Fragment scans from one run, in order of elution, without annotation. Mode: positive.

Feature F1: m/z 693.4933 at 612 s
693.492 100
691.488 23
505.387 9
409.218 9
410.230 8
690.508 7
163.075 7
545.417 6
267.115 6
506.409 5

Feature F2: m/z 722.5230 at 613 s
117.092 100
283.260 97
175.133 96
233.172 92
679.461 77
291.216 72
505.338 65
157.121 64
447.295 58
719.509 54

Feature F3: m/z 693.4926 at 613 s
693.496 100
691.488 31
319.186 17
409.218 13
690.485 9
261.140 8
250.149 7
407.236 7
477.368 7
690.588 7

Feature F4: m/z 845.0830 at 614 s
845.085 100
842.607 67
842.102 35
233.173 30
175.133 28
737.498 27
843.110 26
186.124 24
505.339 22
273.185 20

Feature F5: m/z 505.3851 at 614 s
505.382 100
221.115 10
503.348 9
218.142 6
123.119 6
470.379 6
153.048 6
205.125 5
283.263 5
311.254 5

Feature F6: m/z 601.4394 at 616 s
317.173 100
601.442 36
319.184 28
318.171 17
599.422 16
345.202 16
365.135 13
320.195 9
599.482 8
319.152 8

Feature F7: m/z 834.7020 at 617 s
309.278 100
337.102 34
310.280 25
517.388 24
311.294 18
233.171 16
518.400 16
834.695 15
233.113 15
832.592 11

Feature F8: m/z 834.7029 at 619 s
517.386 100
309.279 93
518.389 60
233.115 49
337.104 37
519.396 33
834.704 18
832.687 11
520.399 10
831.650 10

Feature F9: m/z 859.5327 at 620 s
517.386 100
365.136 89
518.387 40
857.666 40
519.399 30
520.405 17
857.568 14
233.115 13
496.316 12
547.402 9

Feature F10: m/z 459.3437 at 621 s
459.342 100
174.122 14
212.229 9
155.087 8
457.329 8
185.059 7
365.315 7
367.407 7
158.101 6
107.093 6

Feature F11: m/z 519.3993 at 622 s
233.114 100
235.130 82
519.397 25
517.384 20
234.118 18
236.135 10
171.137 4
109.097 4
149.156 2
144.091 2

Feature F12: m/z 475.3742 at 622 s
191.102 100
475.376 26
192.106 14
473.363 12
171.142 8
119.091 7
94.072 7
209.111 6
418.332 6
147.119 6

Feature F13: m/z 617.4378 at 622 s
617.436 100
333.166 26
615.423 6
335.184 5
334.168 4
124.087 4
311.289 3
277.164 3
312.290 3
331.155 3

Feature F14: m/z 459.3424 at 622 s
459.343 100
174.127 14
212.238 13
145.095 8
163.079 8
366.405 7
149.092 6
271.248 6
367.409 6
133.101 5

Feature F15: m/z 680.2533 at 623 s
365.134 100
337.105 37
366.138 26
338.106 11
283.259 5
677.504 5
109.103 3
677.458 3
367.151 3
243.098 3

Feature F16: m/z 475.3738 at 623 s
191.102 100
93.070 15
475.377 15
417.329 14
171.142 13
105.034 10
192.152 10
217.121 10
337.097 10
192.113 9

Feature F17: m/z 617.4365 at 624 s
617.438 100
333.168 24
615.422 15
334.169 13
331.157 6
332.155 5
124.087 5
335.186 4
411.366 3
189.110 3

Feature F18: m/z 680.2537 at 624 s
365.134 100
337.103 58
366.139 20
338.110 9
284.268 4
678.600 4
283.263 3
677.490 3
367.144 3
369.237 2

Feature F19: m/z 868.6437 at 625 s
175.132 100
233.173 78
291.216 54
865.676 44
159.136 37
349.254 37
117.093 33
465.339 29
866.655 28
273.183 25

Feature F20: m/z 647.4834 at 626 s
337.102 100
647.482 55
645.467 29
391.242 14
319.184 8
297.281 7
392.254 7
275.161 6
644.506 5
361.158 5

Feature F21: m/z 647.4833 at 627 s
647.480 100
337.105 56
645.464 34
391.240 13
355.285 10
361.197 8
644.450 7
309.274 6
195.124 5
387.238 5

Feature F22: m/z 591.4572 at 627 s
307.185 100
591.451 25
589.440 15
308.192 13
305.167 10
317.171 8
333.201 6
588.559 5
415.317 5
197.081 5

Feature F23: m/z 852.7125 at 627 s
283.261 100
852.712 36
284.265 33
850.593 13
117.091 9
849.601 8
175.112 7
849.667 6
377.227 6
227.131 6

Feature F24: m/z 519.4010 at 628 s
235.131 100
233.114 23
519.403 17
236.135 9
231.098 5
517.410 5
165.053 5
134.103 5
275.989 5
124.083 4

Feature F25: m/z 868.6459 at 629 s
233.174 100
117.092 95
157.122 80
175.132 76
868.647 67
291.216 67
186.124 53
563.378 41
302.204 40
215.147 38

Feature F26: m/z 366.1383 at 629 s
366.139 100
149.097 38
238.096 29
308.190 26
153.122 24
277.171 21
213.091 21

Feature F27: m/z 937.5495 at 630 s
937.547 100
935.535 26
307.261 4
469.101 3
935.630 3
935.811 3
934.711 2
151.113 2
361.222 2
125.094 2

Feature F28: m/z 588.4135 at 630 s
307.190 100
317.175 37
585.445 35
389.248 34
505.327 27
506.336 24
447.291 24
313.198 22
117.090 22
175.130 20

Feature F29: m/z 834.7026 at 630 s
309.278 100
834.702 30
310.279 20
831.590 13
183.209 10
832.638 8
271.260 7
519.406 7
831.698 6
399.202 6

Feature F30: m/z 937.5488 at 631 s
937.549 100
935.533 41
526.163 4
395.020 3
413.030 3
469.096 3
935.641 3
933.705 3
934.722 3
414.035 2

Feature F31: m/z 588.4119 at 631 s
307.186 100
447.290 55
505.331 53
313.201 36
586.446 36
249.186 30
175.132 30
305.173 29
389.254 29
151.118 28

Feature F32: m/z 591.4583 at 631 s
307.189 100
589.440 27
505.343 17
308.189 14
563.364 12
447.289 11
389.246 11
588.553 9
249.151 8
117.091 8

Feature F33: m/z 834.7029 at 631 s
309.277 100
310.281 20
834.695 19
519.398 12
634.575 10
831.603 7
311.278 6
235.135 6
832.689 6
832.573 5

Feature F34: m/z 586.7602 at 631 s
447.290 100
505.331 61
186.125 55
389.245 50
117.089 45
563.369 41
317.171 39
233.175 37
583.429 35
564.382 34

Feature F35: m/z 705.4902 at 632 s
705.491 100
365.136 99
309.276 38
703.508 32
311.289 19
366.132 18
702.494 12
533.378 9
312.302 8
310.282 7

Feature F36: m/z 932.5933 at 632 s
413.034 100
469.097 92
395.027 75
525.162 58
655.292 33
711.359 26
411.018 25
581.223 21
470.098 19
414.037 18

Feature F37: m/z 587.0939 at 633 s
317.171 100
447.288 70
585.437 51
563.379 44
584.446 43
117.091 31
448.290 30
175.135 28
505.333 28
124.084 28

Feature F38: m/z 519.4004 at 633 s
235.129 100
519.397 17
236.134 13
233.116 7
517.378 6
217.119 2
149.084 2
249.143 2
385.174 2
81.072 1

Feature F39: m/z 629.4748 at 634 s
345.204 100
629.474 87
343.185 22
411.359 21
627.465 21
283.263 20
346.208 19
167.104 11
561.407 8
107.088 8

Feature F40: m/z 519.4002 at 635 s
235.129 100
519.398 24
236.132 18
233.112 6
237.134 6
517.380 3
147.116 3
231.100 2
119.090 2
97.066 2

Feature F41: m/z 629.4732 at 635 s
345.203 100
629.479 33
627.453 25
411.360 22
343.187 15
346.202 12
177.166 11
333.164 9
282.276 7
193.120 7

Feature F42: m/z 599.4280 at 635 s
599.426 100
315.158 64
317.167 52
316.157 27
597.461 25
313.143 24
343.184 17
149.098 15
137.095 14
345.199 14

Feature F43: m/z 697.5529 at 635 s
697.556 100
695.540 24
695.511 24
695.585 20
441.328 11
289.105 10
377.226 9
341.212 9
223.129 9
263.163 8

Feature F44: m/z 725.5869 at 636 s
725.590 100
505.329 18
679.454 15
175.132 13
447.290 12
467.806 11
723.514 10
389.250 10
273.190 9
380.256 9

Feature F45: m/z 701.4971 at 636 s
701.497 100
417.223 53
309.277 45
699.489 39
698.551 33
699.561 26
311.291 23
387.256 20
698.475 19
310.278 15

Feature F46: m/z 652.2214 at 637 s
337.103 100
338.107 19
649.491 3
361.236 2
339.107 2
95.051 2
199.153 2
261.150 2
379.248 2
267.155 2

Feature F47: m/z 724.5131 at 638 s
283.262 100
175.135 59
233.176 58
563.367 46
447.290 43
117.093 37
157.121 37
721.633 31
284.268 31
720.636 30

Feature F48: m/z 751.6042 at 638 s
751.602 100
311.295 41
749.519 31
309.279 22
310.286 18
121.099 17
227.196 12
749.596 9
133.104 9
607.426 9

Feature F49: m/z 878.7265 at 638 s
309.277 100
874.613 44
310.278 30
878.718 30
561.409 24
875.110 23
875.620 19
233.173 13
206.144 12
177.117 12

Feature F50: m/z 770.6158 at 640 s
770.619 100
767.598 21
768.614 21
284.267 16
515.362 13
768.554 10
700.520 10
380.272 9
471.305 9
329.231 9

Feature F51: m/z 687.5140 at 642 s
403.243 100
687.519 43
685.497 32
401.227 24
404.248 21
402.231 9
317.169 8
309.277 8
429.260 7
685.595 7

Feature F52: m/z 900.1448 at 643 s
900.145 100
175.134 90
233.174 65
897.671 61
157.123 42
898.192 39
159.139 36
291.219 35
898.628 33
447.301 32

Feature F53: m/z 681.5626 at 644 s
365.134 100
337.104 44
681.562 36
366.139 27
401.235 9
679.471 7
338.109 6
183.104 5
679.533 5
267.118 4

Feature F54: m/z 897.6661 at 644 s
897.664 100
175.132 47
894.724 41
233.172 31
307.263 31
895.729 28
563.362 25
505.326 22
117.090 22
895.690 22

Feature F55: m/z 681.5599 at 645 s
365.134 100
681.562 48
337.104 46
366.137 26
401.229 13
338.110 7
283.256 5
145.104 5
679.496 5
361.237 4

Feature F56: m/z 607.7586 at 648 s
447.295 100
605.438 72
563.375 66
604.457 64
605.475 57
389.253 55
505.334 48
561.357 47
186.121 46
117.092 43

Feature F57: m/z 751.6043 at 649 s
751.602 100
311.291 31
749.552 15
309.274 13
749.600 11
310.279 9
367.350 8
263.153 6
312.298 6
748.529 5

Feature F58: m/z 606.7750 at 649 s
389.249 100
604.456 83
233.174 70
447.286 59
505.332 53
603.457 48
175.134 45
395.362 38
291.216 35
117.090 33

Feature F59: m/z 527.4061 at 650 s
243.135 100
527.406 48
244.138 19
241.116 9
273.146 8
133.102 6
132.091 6
151.110 5
145.099 5
243.179 5

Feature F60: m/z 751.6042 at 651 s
751.601 100
310.278 19
749.548 12
309.274 11
311.289 11
195.121 11
749.631 10
312.297 8
265.264 6
365.133 6

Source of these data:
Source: Homo sapiens
MS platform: maXis
Study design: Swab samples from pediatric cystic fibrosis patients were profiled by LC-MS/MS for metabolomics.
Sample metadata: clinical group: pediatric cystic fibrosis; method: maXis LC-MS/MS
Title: Pediatric CF samples
Accession: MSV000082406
